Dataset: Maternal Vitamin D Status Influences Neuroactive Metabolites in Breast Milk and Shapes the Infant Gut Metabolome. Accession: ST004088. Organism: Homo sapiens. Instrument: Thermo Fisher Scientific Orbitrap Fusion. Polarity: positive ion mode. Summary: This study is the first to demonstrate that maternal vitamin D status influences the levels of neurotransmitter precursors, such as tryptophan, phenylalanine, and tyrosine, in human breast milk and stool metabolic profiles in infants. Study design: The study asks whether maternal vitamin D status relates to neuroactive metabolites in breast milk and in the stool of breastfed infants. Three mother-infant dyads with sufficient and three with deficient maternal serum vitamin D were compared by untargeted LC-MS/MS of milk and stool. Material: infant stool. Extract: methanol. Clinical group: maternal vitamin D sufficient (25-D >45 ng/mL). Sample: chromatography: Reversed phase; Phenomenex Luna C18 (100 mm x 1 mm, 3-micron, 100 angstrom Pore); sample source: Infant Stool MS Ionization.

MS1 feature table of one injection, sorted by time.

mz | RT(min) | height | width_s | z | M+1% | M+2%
288.9844 | 4.00 | 3.3e4 | 24 | - | - | -
259.0298 | 4.00 | 3.0e4 | 25 | - | - | -
172.9532 | 4.00 | 2.4e4 | 29 | - | - | -
279.0291 | 4.00 | 2.2e4 | 24 | - | - | -
511.0600 | 4.00 | 2.0e4 | 22 | - | - | -
334.0067 | 4.02 | 4.9e4 | 24 | - | - | -
377.0561 | 4.03 | 5.9e4 | 23 | 1 | 18 | 15
393.0338 | 4.03 | 1.0e5 | 23 | - | - | -
307.9824 | 4.03 | 9.2e4 | 29 | - | - | -
406.0030 | 4.03 | 2.6e4 | 22 | - | - | -
321.1478 | 4.04 | 3.5e4 | 23 | - | - | -
215.9801 | 4.05 | 3.9e4 | 29 | - | - | -
332.0062 | 4.05 | 3.4e4 | 23 | - | - | -
190.9638 | 4.05 | 3.3e4 | 29 | - | - | -
336.0021 | 4.05 | 2.0e4 | 24 | - | - | -
257.0067 | 4.06 | 3.1e4 | 28 | - | - | -
217.9508 | 4.06 | 3.1e4 | 34 | - | - | -
233.9907 | 4.06 | 2.3e4 | 29 | - | - | -
294.9756 | 4.07 | 4.4e4 | 25 | - | - | -
310.9906 | 4.07 | 2.8e4 | 24 | - | - | -
371.3288 | 4.08 | 5.7e4 | 5 | - | - | -
379.0448 | 4.08 | 4.4e4 | 22 | - | - | -
371.3001 | 4.10 | 6.2e4 | 5 | - | - | -
213.9797 | 4.11 | 9.4e4 | 30 | - | - | -
275.0074 | 4.11 | 6.1e4 | 24 | - | - | -
235.9614 | 4.12 | 4.1e4 | 37 | - | - | -
254.9829 | 4.12 | 2.1e4 | 25 | - | - | -
258.9773 | 4.15 | 2.7e4 | 36 | - | - | -
191.0550 | 4.17 | 2.8e4 | 21 | - | - | -
371.3006 | 4.17 | 6.1e4 | 7 | - | - | -
256.1478 | 4.21 | 4.0e4 | 40 | - | - | -
275.1237 | 4.23 | 2.0e4 | 21 | - | - | -
434.1887 | 4.24 | 5.2e4 | 42 | - | - | -
372.3042 | 4.24 | 2.0e4 | 10 | - | - | -
173.0445 | 4.27 | 1.9e4 | 18 | - | - | -
371.3007 | 4.29 | 6.8e4 | 2 | - | - | -
238.0934 | 4.29 | 2.9e4 | 19 | - | - | -
301.1409 | 4.32 | 2.6e4 | 39 | - | - | -
371.3290 | 4.33 | 6.4e4 | 6 | - | - | -
371.3004 | 4.36 | 7.2e4 | 5 | 1 | 24 | -
188.0488 | 4.40 | 5.2e4 | 22 | - | - | -
132.0656 | 4.43 | 2.8e4 | 28 | - | - | -
371.3007 | 4.47 | 6.9e4 | 9 | - | - | -
371.3004 | 4.57 | 7.3e4 | 3 | 1 | 22 | -
371.3400 | 4.62 | 1.9e4 | 16 | - | - | -
371.3006 | 4.71 | 5.9e4 | 12 | - | - | -
371.3287 | 4.76 | 6.5e4 | 29 | - | - | -
371.3001 | 4.83 | 6.6e4 | 9 | - | - | -
129.0546 | 4.85 | 1.3e5 | 13 | - | - | -
150.0444 | 4.90 | 1.8e4 | 299 | - | - | -
252.0727 | 4.99 | 7.5e4 | 23 | - | - | -
213.1485 | 5.03 | 1.9e4 | 402 | - | - | -
371.3006 | 5.05 | 6.0e4 | 12 | - | - | -
446.1195 | 5.06 | 1.8e4 | 171 | - | - | -
181.0859 | 5.08 | 1.9e4 | 385 | - | - | -
202.0533 | 5.11 | 1.3e5 | 38 | - | - | -
129.0546 | 5.21 | 1.3e5 | 18 | - | - | -
428.8908 | 5.21 | 2.3e4 | 384 | - | - | -
226.9750 | 5.22 | 3.3e4 | 26 | - | - | -
371.3354 | 5.23 | 3.4e4 | 7 | - | - | -
371.3004 | 5.27 | 5.9e4 | 8 | - | - | -
220.0816 | 5.33 | 3.0e4 | 21 | - | - | -
171.1016 | 5.34 | 2.5e4 | 132 | - | - | -
217.1071 | 5.36 | 2.7e4 | 458 | - | - | -
113.0346 | 5.39 | 2.2e4 | 33 | - | - | -
218.1387 | 5.40 | 7.8e4 | 24 | 1 | 12 | -
129.0546 | 5.45 | 1.3e5 | 17 | - | - | -
371.3006 | 5.49 | 6.5e4 | 11 | - | - | -
372.3041 | 5.58 | 1.8e4 | 6 | - | - | -
371.3287 | 5.59 | 6.4e4 | 14 | - | - | -
371.3351 | 5.61 | 4.0e4 | 3 | - | - | -
371.3296 | 5.65 | 6.0e4 | 8 | - | - | -
371.2950 | 5.66 | 2.5e4 | 8 | - | - | -
294.1183 | 5.76 | 4.7e4 | 25 | 1 | 16 | -
371.3003 | 5.76 | 5.7e4 | 5 | - | - | -
276.1077 | 5.77 | 4.3e4 | 26 | - | - | -
371.3428 | 5.87 | 2.0e4 | 4 | - | - | -
185.1536 | 5.89 | 1.9e4 | 398 | - | - | -
227.2006 | 5.91 | 2.1e4 | 403 | - | - | -
129.0546 | 5.92 | 1.3e5 | 57 | - | - | -
185.1172 | 5.92 | 2.3e4 | 400 | - | - | -
413.3622 | 5.95 | 2.5e4 | 597 | - | - | -
371.3347 | 5.97 | 3.4e4 | 4 | - | - | -
172.0605 | 5.97 | 2.1e4 | 25 | - | - | -
190.0710 | 5.97 | 4.6e4 | 27 | - | - | -
136.9532 | 6.01 | 4.9e4 | 210 | - | - | -
153.0659 | 6.02 | 2.2e4 | 27 | - | - | -
173.0808 | 6.02 | 2.0e4 | 361 | - | - | -
371.3005 | 6.04 | 5.9e4 | 10 | - | - | -
265.1798 | 6.07 | 1.9e4 | 351 | - | - | -
371.3286 | 6.08 | 6.2e4 | 10 | - | - | -
143.9590 | 6.10 | 2.2e4 | 220 | - | - | -
371.3005 | 6.19 | 5.8e4 | 9 | 1 | 27 | -
157.1223 | 6.24 | 2.2e4 | 386 | - | - | -
168.0550 | 6.26 | 2.2e4 | 332 | - | - | -
164.9481 | 6.27 | 3.6e4 | 195 | - | - | -
371.3006 | 6.36 | 7.4e4 | 12 | 1 | 26 | -
111.0805 | 6.37 | 2.0e4 | 410 | - | - | -
371.3293 | 6.38 | 4.9e4 | 4 | - | - | -
135.9454 | 6.41 | 3.5e4 | 224 | - | - | -
